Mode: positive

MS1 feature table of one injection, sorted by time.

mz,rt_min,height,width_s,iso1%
440.346,13.43,5.5e1,6,44
438.373,13.43,4.4e1,9,-
141.923,13.44,4.0e1,4,-
403.227,13.44,4.0e1,5,-
149.021,13.44,3.5e1,29,-
143.959,13.45,5.0e1,7,-
410.354,13.45,4.8e1,5,-
639.278,13.45,3.9e1,6,-
454.363,13.45,3.5e1,7,-
158.962,13.46,3.9e1,5,-
366.312,13.46,3.3e1,7,-
482.391,13.48,4.3e1,9,-
556.422,13.48,3.5e1,10,-
440.355,13.49,4.7e1,5,-
572.436,13.50,3.5e1,6,-
335.272,13.51,3.3e1,12,-
186.970,13.52,5.6e1,9,-
139.922,13.52,4.0e1,11,-
423.339,13.52,3.5e1,3,-
528.404,13.53,4.8e1,4,-
190.976,13.54,3.5e1,16,-
403.221,13.55,4.5e1,4,-
454.360,13.55,4.2e1,6,-
790.583,13.56,4.4e1,10,-
639.261,13.56,3.7e1,6,-
484.374,13.56,6.0e1,12,47
140.994,13.56,4.7e1,43,-
454.369,13.57,4.8e1,12,-
512.405,13.57,4.1e1,15,-
158.964,13.57,3.8e1,3,-
526.421,13.59,5.3e1,18,-
790.567,13.60,5.2e1,12,-
484.380,13.61,5.7e1,4,-
424.366,13.61,5.3e1,16,-
513.424,13.61,3.9e1,5,-
180.948,13.62,3.2e1,14,-
158.960,13.63,3.9e1,5,-
556.439,13.64,3.8e1,4,-
482.396,13.65,5.6e1,7,-
329.159,13.65,4.5e1,9,-
